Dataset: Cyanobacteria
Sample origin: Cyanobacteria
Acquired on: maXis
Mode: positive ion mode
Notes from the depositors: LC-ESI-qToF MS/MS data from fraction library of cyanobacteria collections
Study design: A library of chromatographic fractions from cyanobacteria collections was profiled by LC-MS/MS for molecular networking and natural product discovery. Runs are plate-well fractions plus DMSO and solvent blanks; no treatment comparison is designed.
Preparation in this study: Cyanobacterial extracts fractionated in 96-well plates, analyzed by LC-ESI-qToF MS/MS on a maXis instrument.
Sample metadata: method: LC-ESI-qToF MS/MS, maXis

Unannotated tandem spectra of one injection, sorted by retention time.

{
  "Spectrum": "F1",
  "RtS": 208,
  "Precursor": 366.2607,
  "msms": [[112.079, 2], [135.124, 2], [155.072, 3], [175.145, 3], [186.138, 2], [234.184, 8], [245.938, 2], [258.191, 2], [293.087, 2], [295.173, 3], [298.148, 2], [301.678, 2], [308.125, 3], [320.152, 4], [331.185, 14], [332.190, 4], [333.204, 3], [338.207, 2], [347.232, 2], [350.262, 2], [364.243, 17], [366.261, 100]]
}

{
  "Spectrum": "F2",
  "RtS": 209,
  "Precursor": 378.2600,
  "msms": [[95.090, 3], [123.115, 3], [151.108, 3], [169.045, 3], [175.148, 3], [182.159, 2], [183.112, 2], [228.161, 3], [234.186, 8], [244.182, 2], [289.216, 2], [300.243, 3], [309.248, 3], [318.250, 4], [327.262, 6], [333.249, 3], [334.241, 3], [336.264, 3], [364.245, 3], [375.290, 2], [376.210, 3], [378.260, 100]]
}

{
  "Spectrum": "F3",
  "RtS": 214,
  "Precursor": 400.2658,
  "msms": [[163.147, 1], [164.076, 2], [189.118, 2], [196.094, 1], [198.130, 2], [201.166, 1], [211.133, 1], [245.109, 2], [296.700, 1], [319.192, 1], [333.236, 1], [335.197, 4], [335.696, 3], [357.242, 1], [365.158, 2], [373.246, 2], [382.254, 6], [382.756, 4], [384.258, 2], [391.259, 13], [391.762, 5], [400.265, 100]]
}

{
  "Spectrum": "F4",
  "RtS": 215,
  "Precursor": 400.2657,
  "msms": [[95.084, 2], [180.122, 2], [183.104, 2], [196.091, 3], [211.129, 2], [212.199, 3], [213.130, 2], [227.094, 2], [245.102, 2], [286.194, 2], [301.125, 2], [301.201, 2], [304.192, 2], [321.126, 2], [335.191, 2], [350.263, 2], [373.252, 2], [382.255, 9], [382.755, 9], [391.258, 7], [391.763, 4], [400.265, 100]]
}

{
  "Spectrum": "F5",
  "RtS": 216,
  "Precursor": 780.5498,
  "msms": [[244.187, 22], [263.126, 21], [305.186, 23], [314.142, 24], [335.694, 27], [354.223, 21], [382.254, 71], [383.295, 22], [391.261, 55], [391.760, 24], [392.254, 22], [399.259, 22], [400.261, 74], [400.778, 46], [438.298, 55], [601.661, 22], [656.985, 22], [671.422, 29], [693.991, 26], [695.530, 27], [778.516, 30], [780.544, 100]]
}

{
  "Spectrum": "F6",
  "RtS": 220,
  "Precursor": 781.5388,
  "msms": [[191.143, 5], [294.698, 6], [332.746, 7], [343.653, 5], [373.042, 6], [428.278, 6], [432.088, 6], [487.035, 6], [490.587, 5], [533.406, 5], [537.251, 6], [549.186, 5], [569.307, 6], [580.320, 5], [597.850, 8], [611.443, 7], [669.423, 10], [736.042, 5], [763.545, 6], [766.562, 6], [779.530, 16], [781.539, 100]]
}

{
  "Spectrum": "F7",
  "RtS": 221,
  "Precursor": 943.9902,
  "msms": [[281.139, 8], [306.185, 8], [338.053, 8], [341.222, 10], [355.062, 9], [430.104, 9], [555.177, 12], [570.770, 7], [572.145, 8], [612.125, 8], [682.319, 9], [714.236, 9], [723.532, 9], [734.079, 10], [735.282, 7], [739.531, 8], [756.667, 10], [825.374, 8], [870.577, 8], [912.344, 9], [939.518, 9], [943.989, 100]]
}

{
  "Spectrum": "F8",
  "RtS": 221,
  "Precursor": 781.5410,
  "msms": [[303.205, 12], [313.208, 7], [333.200, 7], [379.251, 11], [382.757, 7], [403.257, 8], [419.056, 8], [431.195, 7], [440.331, 8], [457.178, 8], [492.718, 8], [515.927, 8], [605.289, 8], [625.479, 8], [627.570, 7], [645.870, 7], [671.460, 8], [673.339, 7], [694.297, 8], [763.542, 7], [779.533, 9], [781.543, 100]]
}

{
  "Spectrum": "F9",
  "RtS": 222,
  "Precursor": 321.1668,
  "msms": [[137.058, 1], [150.139, 1], [155.103, 1], [161.095, 1], [162.101, 1], [173.120, 1], [175.886, 1], [180.982, 1], [191.075, 1], [199.032, 1], [217.147, 1], [223.157, 1], [240.986, 1], [245.078, 11], [246.080, 2], [272.126, 1], [275.196, 1], [279.114, 1], [286.093, 1], [293.050, 1], [319.187, 5], [321.167, 100]]
}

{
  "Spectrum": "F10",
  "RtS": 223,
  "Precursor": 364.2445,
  "msms": [[124.054, 12], [131.087, 11], [153.023, 10], [159.077, 11], [159.109, 11], [166.096, 10], [170.023, 9], [173.115, 10], [189.027, 12], [191.179, 9], [192.149, 10], [286.221, 11], [289.172, 10], [297.201, 10], [309.744, 12], [317.279, 10], [327.236, 12], [335.150, 10], [338.698, 9], [345.197, 10], [347.164, 11], [364.245, 100]]
}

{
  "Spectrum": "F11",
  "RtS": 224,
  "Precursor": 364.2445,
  "msms": [[125.056, 5], [153.099, 6], [165.166, 5], [202.172, 6], [222.972, 5], [223.201, 5], [226.954, 10], [228.941, 7], [234.179, 9], [260.194, 5], [261.151, 5], [275.204, 5], [284.201, 5], [287.128, 5], [298.118, 6], [299.738, 5], [308.974, 5], [309.258, 6], [323.130, 11], [328.263, 5], [331.187, 9], [364.247, 100]]
}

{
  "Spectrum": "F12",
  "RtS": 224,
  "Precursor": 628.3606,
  "msms": [[100.075, 7], [155.046, 8], [168.100, 8], [192.096, 7], [202.767, 10], [219.022, 8], [224.163, 100], [225.164, 12], [226.138, 14], [307.074, 7], [307.158, 8], [348.154, 8], [370.211, 9], [377.086, 7], [381.656, 8], [405.206, 15], [406.201, 16], [439.884, 9], [583.051, 9], [583.291, 10], [614.308, 8], [626.384, 12]]
}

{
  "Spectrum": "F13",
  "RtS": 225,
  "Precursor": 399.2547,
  "msms": [[175.147, 5], [191.118, 5], [212.199, 7], [321.165, 6], [332.895, 5], [335.191, 6], [345.693, 5], [372.235, 5], [373.242, 7], [380.239, 5], [381.216, 7], [381.250, 12], [382.253, 8], [390.252, 32], [390.755, 14], [391.256, 9], [391.759, 7], [396.263, 8], [397.212, 10], [397.254, 13], [397.294, 5], [399.255, 100]]
}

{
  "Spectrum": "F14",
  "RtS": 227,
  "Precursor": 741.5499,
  "msms": [[131.085, 12], [159.115, 13], [179.105, 10], [185.133, 10], [217.194, 10], [229.155, 10], [259.169, 12], [273.186, 15], [380.279, 23], [382.239, 11], [669.502, 32], [687.518, 22], [689.511, 14], [705.529, 26], [706.529, 19], [707.533, 17], [723.538, 100], [724.543, 50], [725.546, 25], [739.441, 12], [739.536, 31], [741.553, 60]]
}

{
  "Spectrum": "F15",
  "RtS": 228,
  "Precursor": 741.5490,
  "msms": [[137.095, 19], [146.103, 16], [171.119, 23], [185.129, 16], [189.166, 15], [207.138, 16], [227.175, 16], [380.276, 19], [651.496, 22], [652.497, 28], [669.511, 39], [670.510, 18], [687.516, 36], [688.507, 27], [689.514, 16], [705.524, 97], [706.531, 35], [723.537, 100], [724.548, 92], [725.541, 19], [739.524, 21], [741.549, 75]]
}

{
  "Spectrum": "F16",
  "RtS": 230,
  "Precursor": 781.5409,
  "msms": [[159.102, 9], [220.084, 9], [338.042, 9], [373.753, 10], [390.313, 8], [447.152, 9], [469.197, 10], [531.251, 8], [537.292, 9], [612.971, 9], [624.487, 11], [655.256, 12], [668.492, 9], [671.078, 8], [716.551, 8], [737.036, 9], [747.398, 8], [763.522, 12], [763.608, 11], [766.597, 9], [779.528, 41], [781.542, 100]]
}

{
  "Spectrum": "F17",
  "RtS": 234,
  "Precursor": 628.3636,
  "msms": [[150.134, 9], [152.074, 10], [216.119, 9], [224.163, 100], [225.167, 31], [226.138, 16], [226.196, 9], [261.077, 9], [315.201, 9], [317.183, 8], [333.211, 9], [335.208, 9], [380.203, 12], [382.103, 9], [406.210, 10], [415.146, 9], [468.219, 8], [468.279, 10], [543.974, 11], [577.236, 8], [591.206, 10], [626.318, 10]]
}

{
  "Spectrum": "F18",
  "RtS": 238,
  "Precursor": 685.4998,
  "msms": [[128.071, 9], [130.084, 7], [145.097, 6], [154.083, 6], [161.058, 6], [180.106, 7], [190.165, 6], [243.102, 7], [302.695, 6], [333.202, 7], [360.236, 8], [373.203, 6], [378.260, 100], [379.264, 25], [401.121, 6], [407.051, 6], [411.843, 7], [487.220, 8], [517.941, 6], [547.135, 8], [666.460, 13], [667.467, 9]]
}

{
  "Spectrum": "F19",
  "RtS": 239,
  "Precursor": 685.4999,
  "msms": [[107.089, 7], [123.080, 7], [130.086, 11], [133.102, 7], [149.053, 7], [192.168, 6], [225.162, 6], [349.232, 9], [355.186, 6], [376.274, 6], [377.238, 7], [378.261, 100], [379.262, 20], [394.263, 7], [400.241, 9], [451.100, 7], [482.032, 6], [496.981, 7], [634.435, 9], [666.451, 17], [667.460, 7], [682.362, 7]]
}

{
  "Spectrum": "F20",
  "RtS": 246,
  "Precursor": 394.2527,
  "msms": [[181.087, 7], [183.063, 13], [234.179, 9], [239.158, 9], [255.101, 7], [291.186, 7], [305.190, 7], [334.098, 8], [341.208, 6], [357.207, 10], [358.204, 10], [359.216, 8], [367.174, 29], [369.187, 9], [374.258, 6], [378.265, 10], [383.295, 7], [385.197, 8], [389.249, 16], [391.265, 8], [392.242, 13], [394.250, 100]]
}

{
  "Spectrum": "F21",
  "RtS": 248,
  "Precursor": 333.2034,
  "msms": [[109.923, 1], [134.835, 1], [153.092, 1], [156.097, 1], [167.123, 1], [171.120, 1], [179.104, 1], [180.963, 1], [194.923, 1], [209.158, 1], [246.122, 1], [252.941, 1], [258.277, 1], [268.154, 1], [285.177, 1], [292.239, 1], [299.202, 2], [315.190, 1], [317.289, 1], [323.692, 1], [331.189, 5], [333.204, 100]]
}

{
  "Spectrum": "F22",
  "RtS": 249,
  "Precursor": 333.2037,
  "msms": [[101.063, 2], [117.066, 2], [121.101, 2], [152.125, 2], [179.068, 2], [179.110, 2], [190.096, 2], [219.096, 2], [221.077, 2], [227.188, 2], [233.124, 2], [235.125, 4], [247.175, 2], [250.119, 3], [275.200, 5], [276.166, 2], [285.098, 2], [307.035, 3], [320.028, 2], [331.185, 6], [331.249, 3], [333.203, 100]]
}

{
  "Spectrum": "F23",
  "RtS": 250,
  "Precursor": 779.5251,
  "msms": [[226.954, 6], [290.120, 6], [296.110, 6], [349.176, 7], [378.256, 10], [382.243, 7], [395.893, 7], [396.274, 6], [412.247, 6], [437.190, 100], [438.197, 43], [439.192, 9], [544.462, 8], [553.363, 6], [580.847, 8], [650.156, 7], [690.651, 7], [693.982, 7], [776.502, 6], [777.417, 6], [777.523, 8], [779.525, 54]]
}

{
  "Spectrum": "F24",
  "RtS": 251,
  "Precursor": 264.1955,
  "msms": [[56.911, 9], [98.912, 7], [105.068, 7], [107.088, 8], [111.044, 7], [119.088, 8], [131.085, 18], [142.083, 20], [142.108, 7], [145.102, 7], [147.084, 9], [147.114, 11], [157.167, 7], [163.112, 9], [164.114, 9], [184.031, 7], [190.118, 7], [190.871, 7], [191.119, 9], [203.948, 7], [229.079, 7], [264.193, 100]]
}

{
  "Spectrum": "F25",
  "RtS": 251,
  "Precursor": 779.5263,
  "msms": [[175.108, 6], [202.093, 6], [337.175, 6], [339.298, 7], [401.094, 6], [437.193, 100], [438.198, 13], [479.244, 8], [482.124, 7], [555.482, 7], [581.020, 7], [611.253, 6], [627.779, 6], [645.753, 6], [645.890, 6], [703.272, 8], [740.352, 6], [741.539, 7], [759.496, 9], [761.492, 9], [777.512, 18], [779.525, 51]]
}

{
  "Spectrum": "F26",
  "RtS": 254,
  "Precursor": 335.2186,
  "msms": [[91.056, 3], [96.997, 4], [117.066, 3], [133.061, 4], [161.101, 4], [172.123, 3], [174.043, 3], [180.934, 3], [205.118, 3], [214.988, 3], [240.240, 3], [251.124, 3], [266.267, 3], [284.064, 4], [291.121, 3], [299.193, 5], [300.207, 3], [304.016, 3], [315.190, 4], [333.203, 53], [333.276, 5], [335.219, 100]]
}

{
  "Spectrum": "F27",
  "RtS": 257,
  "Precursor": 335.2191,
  "msms": [[139.078, 4], [143.052, 5], [153.089, 4], [157.105, 5], [158.104, 5], [169.100, 4], [171.116, 4], [181.170, 5], [198.897, 4], [199.052, 4], [214.921, 6], [218.134, 5], [231.874, 4], [246.109, 5], [264.183, 5], [268.102, 6], [299.187, 4], [301.208, 4], [333.156, 4], [333.204, 24], [333.268, 4], [335.220, 100]]
}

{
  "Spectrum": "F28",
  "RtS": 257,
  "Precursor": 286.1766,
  "msms": [[128.105, 7], [139.118, 7], [147.115, 7], [148.036, 6], [155.085, 9], [156.101, 6], [157.107, 10], [167.000, 6], [173.149, 6], [207.023, 7], [209.070, 6], [248.105, 7], [270.238, 6], [284.292, 14], [286.178, 100]]
}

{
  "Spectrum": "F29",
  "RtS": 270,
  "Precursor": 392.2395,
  "msms": [[166.091, 4], [199.062, 5], [234.187, 8], [273.187, 5], [275.161, 4], [294.694, 5], [302.900, 4], [315.200, 5], [316.195, 4], [330.216, 4], [342.661, 4], [346.211, 4], [351.185, 7], [352.218, 4], [355.250, 4], [357.206, 10], [359.223, 5], [369.188, 6], [374.226, 19], [381.242, 7], [390.252, 9], [392.241, 100]]
}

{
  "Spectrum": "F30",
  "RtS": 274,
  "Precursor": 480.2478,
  "msms": [[175.118, 2], [212.198, 2], [227.119, 2], [264.138, 2], [267.191, 2], [307.147, 2], [340.088, 2], [366.197, 2], [383.210, 4], [402.249, 2], [403.153, 2], [416.375, 2], [417.936, 2], [418.218, 2], [428.175, 2], [444.312, 2], [449.187, 2], [462.231, 2], [468.292, 2], [478.232, 6], [478.747, 2], [480.248, 100]]
}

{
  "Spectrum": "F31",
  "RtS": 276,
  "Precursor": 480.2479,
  "msms": [[92.065, 1], [105.070, 1], [145.008, 1], [160.067, 1], [203.905, 1], [208.173, 1], [210.148, 1], [211.214, 1], [212.199, 2], [235.144, 1], [345.127, 1], [367.378, 1], [381.042, 1], [381.232, 1], [393.141, 1], [402.801, 1], [410.870, 1], [424.214, 1], [432.237, 1], [453.161, 1], [478.234, 2], [480.249, 100]]
}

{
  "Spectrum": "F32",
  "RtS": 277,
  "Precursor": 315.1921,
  "msms": [[129.067, 3], [139.076, 4], [163.088, 3], [164.119, 3], [165.120, 3], [173.091, 3], [184.123, 4], [187.065, 3], [225.114, 3], [229.161, 3], [253.904, 3], [265.015, 3], [271.129, 3], [276.202, 2], [281.904, 2], [296.159, 2], [297.183, 22], [298.179, 5], [298.207, 3], [299.195, 4], [313.169, 3], [315.192, 100]]
}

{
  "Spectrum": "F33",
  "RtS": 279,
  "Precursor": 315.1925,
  "msms": [[105.070, 2], [149.133, 2], [159.116, 2], [175.016, 3], [187.155, 2], [206.128, 2], [225.195, 3], [235.107, 2], [242.898, 2], [262.065, 2], [267.057, 2], [270.127, 2], [273.184, 2], [274.135, 2], [281.048, 2], [295.207, 2], [297.183, 14], [298.180, 2], [299.167, 2], [299.193, 4], [313.181, 4], [315.193, 100]]
}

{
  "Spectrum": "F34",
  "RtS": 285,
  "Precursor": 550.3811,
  "msms": [[141.050, 5], [152.086, 5], [155.068, 23], [156.069, 6], [168.098, 15], [169.099, 5], [178.078, 5], [196.091, 11], [214.179, 11], [264.154, 23], [267.163, 5], [282.166, 18], [295.201, 9], [381.240, 6], [391.250, 7], [397.280, 5], [398.253, 5], [410.276, 8], [436.319, 6], [519.013, 6], [526.999, 7], [550.383, 100]]
}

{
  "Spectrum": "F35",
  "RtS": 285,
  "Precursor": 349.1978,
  "msms": [[142.082, 3], [171.104, 3], [177.015, 3], [214.105, 3], [215.166, 3], [217.071, 3], [218.896, 3], [225.117, 3], [229.112, 3], [235.199, 3], [253.080, 3], [291.199, 3], [299.897, 3], [307.713, 4], [315.866, 3], [318.080, 3], [326.135, 3], [333.175, 2], [347.078, 3], [347.178, 2], [347.264, 3], [349.197, 100]]
}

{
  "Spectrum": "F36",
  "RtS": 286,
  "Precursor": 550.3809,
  "msms": [[142.121, 8], [155.067, 4], [168.098, 13], [189.087, 3], [196.095, 3], [212.207, 4], [214.179, 6], [242.169, 4], [264.155, 6], [265.156, 3], [280.155, 3], [282.168, 7], [311.871, 3], [383.209, 3], [390.751, 5], [436.307, 4], [508.999, 3], [509.487, 5], [524.525, 4], [526.985, 5], [527.524, 3], [550.382, 100]]
}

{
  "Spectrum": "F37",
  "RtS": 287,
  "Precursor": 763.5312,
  "msms": [[281.089, 3], [290.252, 3], [331.190, 3], [351.210, 3], [369.185, 3], [372.174, 3], [381.329, 3], [411.227, 4], [455.027, 3], [478.878, 3], [551.301, 3], [555.411, 3], [644.267, 3], [673.023, 3], [687.350, 3], [701.521, 3], [744.515, 3], [745.510, 11], [746.516, 7], [747.540, 4], [761.492, 5], [763.529, 100]]
}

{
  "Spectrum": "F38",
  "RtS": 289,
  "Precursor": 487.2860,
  "msms": [[141.040, 3], [154.081, 3], [156.096, 3], [161.111, 3], [164.114, 3], [185.045, 3], [212.203, 4], [240.098, 4], [282.901, 3], [368.229, 3], [381.279, 3], [390.242, 3], [403.209, 3], [410.983, 3], [413.113, 3], [428.158, 3], [439.267, 3], [450.492, 3], [484.285, 6], [484.314, 4], [484.789, 4], [487.285, 100]]
}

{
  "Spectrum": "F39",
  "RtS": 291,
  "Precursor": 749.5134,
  "msms": [[181.119, 10], [231.211, 8], [295.207, 10], [363.232, 8], [365.241, 8], [365.740, 11], [379.179, 9], [379.222, 9], [380.122, 9], [383.174, 8], [400.205, 9], [511.826, 10], [579.481, 9], [594.302, 9], [640.368, 10], [670.310, 9], [673.560, 9], [729.511, 10], [745.495, 10], [746.593, 8], [747.498, 55], [749.511, 100]]
}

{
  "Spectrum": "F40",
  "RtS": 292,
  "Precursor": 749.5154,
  "msms": [[109.071, 3], [201.127, 4], [264.160, 3], [289.168, 4], [383.743, 3], [429.279, 3], [484.719, 5], [485.394, 3], [597.863, 4], [610.904, 4], [622.737, 3], [662.060, 4], [679.481, 4], [683.905, 4], [695.934, 4], [727.767, 4], [728.637, 4], [729.523, 3], [735.492, 5], [746.498, 5], [747.499, 37], [749.517, 100]]
}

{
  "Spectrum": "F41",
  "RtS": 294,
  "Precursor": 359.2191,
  "msms": [[109.067, 4], [119.084, 4], [152.143, 4], [177.132, 4], [195.134, 4], [196.148, 4], [201.175, 4], [212.202, 7], [214.207, 4], [224.896, 4], [249.107, 4], [262.036, 4], [272.165, 4], [300.923, 4], [305.224, 4], [315.222, 4], [317.247, 5], [331.988, 4], [339.889, 4], [344.307, 4], [357.199, 14], [359.220, 100]]
}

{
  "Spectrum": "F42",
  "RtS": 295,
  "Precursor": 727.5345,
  "msms": [[123.121, 4], [131.083, 8], [147.117, 6], [207.141, 4], [347.291, 10], [447.375, 5], [602.463, 7], [637.477, 8], [655.490, 17], [657.501, 6], [673.504, 15], [674.506, 8], [691.510, 17], [692.516, 8], [709.523, 100], [710.525, 41], [711.530, 11], [712.537, 5], [727.531, 47]]
}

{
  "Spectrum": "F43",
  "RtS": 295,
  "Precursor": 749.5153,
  "msms": [[144.089, 3], [159.079, 3], [331.201, 3], [359.222, 3], [383.249, 3], [383.739, 3], [385.781, 3], [391.230, 3], [410.217, 3], [411.230, 4], [414.218, 3], [424.833, 3], [435.213, 3], [545.340, 3], [583.392, 3], [631.725, 3], [647.247, 3], [650.461, 3], [729.476, 5], [746.985, 4], [747.500, 14], [749.514, 100]]
}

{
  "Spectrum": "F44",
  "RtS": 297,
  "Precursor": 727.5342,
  "msms": [[145.103, 5], [159.116, 10], [173.098, 5], [173.130, 6], [175.149, 7], [323.254, 7], [329.287, 5], [347.289, 9], [365.297, 5], [583.453, 6], [619.472, 10], [637.476, 7], [655.490, 14], [673.503, 14], [674.505, 12], [675.501, 5], [691.513, 39], [692.521, 13], [709.525, 100], [710.526, 42], [711.533, 14], [727.532, 57]]
}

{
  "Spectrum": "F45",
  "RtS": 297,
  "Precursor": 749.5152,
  "msms": [[183.139, 2], [192.939, 2], [320.021, 2], [330.090, 2], [378.254, 2], [389.127, 3], [454.819, 2], [467.156, 2], [482.312, 2], [526.332, 2], [541.304, 3], [625.396, 3], [649.471, 2], [652.388, 2], [657.832, 2], [673.375, 2], [713.954, 2], [718.092, 4], [729.478, 2], [729.553, 2], [747.501, 15], [749.514, 100]]
}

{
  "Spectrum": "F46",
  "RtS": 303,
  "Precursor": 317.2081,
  "msms": [[105.069, 6], [121.097, 7], [139.114, 7], [148.119, 10], [149.966, 6], [162.096, 10], [162.975, 11], [203.025, 6], [263.236, 11], [265.194, 7], [276.120, 6], [284.074, 6], [285.007, 6], [292.895, 6], [296.913, 7], [299.196, 12], [299.263, 8], [300.196, 11], [301.222, 8], [315.189, 16], [315.223, 8], [317.208, 100]]
}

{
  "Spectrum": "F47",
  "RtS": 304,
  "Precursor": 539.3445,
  "msms": [[105.076, 5], [328.149, 27], [329.146, 8], [362.212, 5], [422.163, 5], [480.483, 26], [489.486, 17], [498.491, 67], [498.989, 7], [499.496, 9], [507.498, 40], [508.001, 9], [508.501, 7], [509.998, 15], [510.499, 6], [516.502, 7], [519.015, 7], [519.486, 10], [522.012, 5], [528.494, 10], [537.307, 8], [539.344, 100]]
}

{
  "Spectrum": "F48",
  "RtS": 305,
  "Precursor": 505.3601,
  "msms": [[132.080, 4], [175.071, 6], [179.969, 5], [211.032, 5], [212.202, 16], [242.885, 5], [251.178, 6], [263.130, 4], [274.144, 17], [275.157, 5], [283.169, 4], [292.157, 7], [294.163, 11], [295.167, 6], [339.860, 4], [361.058, 5], [367.237, 6], [417.274, 5], [448.239, 5], [481.067, 5], [503.310, 6], [505.361, 100]]
}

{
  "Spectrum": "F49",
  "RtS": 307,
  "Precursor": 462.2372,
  "msms": [[129.114, 5], [149.068, 4], [211.205, 8], [212.203, 4], [230.960, 3], [250.141, 5], [276.954, 4], [279.174, 3], [280.196, 4], [285.242, 9], [287.138, 3], [303.252, 4], [353.149, 4], [355.126, 4], [381.203, 4], [383.201, 6], [408.876, 4], [410.875, 4], [417.220, 3], [444.354, 4], [449.517, 4], [462.236, 100]]
}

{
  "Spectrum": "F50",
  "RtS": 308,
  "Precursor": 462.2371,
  "msms": [[150.151, 1], [211.208, 2], [212.197, 4], [222.061, 1], [223.076, 2], [231.096, 1], [277.225, 2], [285.246, 2], [303.252, 4], [319.107, 1], [323.163, 2], [369.002, 1], [370.651, 1], [371.207, 1], [383.248, 1], [396.682, 1], [403.185, 1], [404.225, 1], [414.716, 2], [441.204, 1], [448.134, 2], [462.238, 100]]
}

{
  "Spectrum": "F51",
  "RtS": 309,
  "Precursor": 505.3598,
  "msms": [[157.005, 6], [162.091, 6], [203.147, 6], [213.078, 5], [213.207, 7], [236.076, 6], [247.147, 6], [277.096, 6], [277.146, 5], [292.150, 18], [294.163, 40], [295.170, 15], [299.098, 5], [339.101, 5], [418.161, 6], [420.002, 7], [445.113, 5], [456.932, 5], [468.323, 5], [481.133, 5], [503.341, 8], [505.361, 100]]
}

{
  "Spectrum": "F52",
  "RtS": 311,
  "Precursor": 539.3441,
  "msms": [[310.142, 1], [328.152, 28], [329.155, 6], [390.263, 1], [453.960, 1], [475.168, 1], [478.238, 1], [480.483, 2], [480.987, 1], [489.491, 3], [489.990, 2], [498.493, 15], [498.992, 4], [501.001, 2], [507.497, 8], [507.998, 5], [509.998, 3], [519.007, 2], [519.493, 2], [528.491, 1], [539.345, 100]]
}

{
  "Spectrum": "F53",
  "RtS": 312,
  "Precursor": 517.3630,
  "msms": [[105.072, 10], [134.103, 7], [153.018, 6], [163.167, 7], [181.164, 7], [212.201, 23], [218.154, 6], [246.147, 49], [247.150, 15], [260.158, 9], [288.158, 61], [289.157, 12], [306.168, 100], [357.832, 7], [378.974, 6], [434.197, 7], [462.993, 7], [480.480, 7], [498.505, 8], [499.021, 7], [507.493, 6], [517.360, 69]]
}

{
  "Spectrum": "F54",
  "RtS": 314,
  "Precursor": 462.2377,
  "msms": [[462.238, 100]]
}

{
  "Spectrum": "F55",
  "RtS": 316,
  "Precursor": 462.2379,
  "msms": [[462.238, 100]]
}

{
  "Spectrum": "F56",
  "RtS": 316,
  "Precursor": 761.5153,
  "msms": [[132.988, 9], [179.073, 11], [302.131, 12], [317.204, 12], [331.165, 9], [340.190, 9], [351.184, 8], [383.178, 9], [409.216, 9], [424.173, 8], [561.956, 11], [601.471, 9], [603.275, 8], [617.148, 9], [623.369, 8], [631.370, 12], [667.896, 9], [668.266, 9], [684.879, 8], [741.485, 11], [759.502, 25], [761.513, 100]]
}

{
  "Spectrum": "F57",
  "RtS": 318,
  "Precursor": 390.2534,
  "msms": [[107.091, 11], [147.115, 15], [187.088, 10], [188.114, 10], [191.080, 9], [210.125, 15], [232.053, 10], [268.174, 12], [274.168, 10], [278.190, 9], [283.685, 14], [295.176, 10], [334.198, 11], [341.204, 11], [341.237, 10], [355.205, 11], [361.329, 12], [371.725, 11], [372.239, 13], [381.242, 16], [381.735, 10], [390.253, 100]]
}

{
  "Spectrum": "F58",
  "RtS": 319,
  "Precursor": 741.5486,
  "msms": [[131.082, 6], [149.131, 4], [171.114, 6], [273.185, 5], [337.274, 5], [343.299, 5], [361.311, 7], [533.417, 5], [597.466, 5], [615.473, 6], [633.488, 10], [651.495, 5], [669.508, 18], [670.518, 6], [687.520, 12], [688.526, 7], [705.527, 28], [706.528, 13], [723.538, 100], [724.544, 45], [725.545, 11], [741.547, 67]]
}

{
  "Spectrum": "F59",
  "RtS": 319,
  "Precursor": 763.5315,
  "msms": [[209.093, 2], [293.050, 3], [294.206, 3], [317.176, 2], [336.197, 2], [356.113, 3], [390.828, 3], [398.233, 2], [409.327, 2], [410.233, 3], [411.231, 3], [412.251, 3], [627.859, 2], [687.397, 2], [741.471, 3], [743.506, 6], [744.506, 9], [745.514, 4], [761.025, 3], [761.514, 39], [761.620, 2], [763.530, 100]]
}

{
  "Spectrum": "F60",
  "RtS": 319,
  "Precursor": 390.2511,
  "msms": [[149.024, 9], [167.085, 9], [168.087, 8], [184.085, 9], [197.118, 15], [205.121, 8], [213.038, 10], [219.131, 9], [227.093, 9], [288.205, 9], [294.204, 8], [325.192, 10], [327.215, 9], [333.176, 9], [334.182, 13], [351.190, 13], [367.236, 16], [373.245, 13], [381.247, 15], [381.751, 9], [388.730, 8], [390.254, 100]]
}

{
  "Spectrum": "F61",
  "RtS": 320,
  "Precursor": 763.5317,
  "msms": [[176.150, 1], [279.134, 1], [332.227, 1], [390.246, 2], [411.223, 2], [525.337, 2], [548.449, 2], [607.406, 1], [625.391, 3], [651.399, 3], [743.509, 3], [744.499, 2], [745.516, 2], [761.013, 3], [761.513, 32], [763.530, 100]]
}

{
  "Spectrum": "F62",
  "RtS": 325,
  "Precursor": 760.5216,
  "msms": [[123.120, 80], [166.170, 65], [183.171, 68], [197.124, 90], [236.923, 62], [283.242, 72], [381.253, 71], [390.250, 75], [391.277, 62], [411.203, 62], [411.254, 72], [479.244, 80], [547.308, 64], [576.337, 65], [612.188, 67], [649.806, 62], [651.542, 68], [740.547, 68], [742.575, 74], [743.481, 62], [743.524, 87], [758.544, 100]]
}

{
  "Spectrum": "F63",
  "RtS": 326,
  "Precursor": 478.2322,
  "msms": [[127.040, 1], [143.116, 1], [169.935, 1], [181.132, 1], [214.041, 1], [224.917, 1], [259.206, 1], [359.675, 1], [363.251, 1], [365.999, 1], [378.270, 1], [380.735, 1], [387.902, 1], [389.236, 1], [390.746, 1], [393.177, 1], [405.171, 1], [409.732, 1], [462.487, 1], [471.226, 1], [475.356, 1], [478.233, 100]]
}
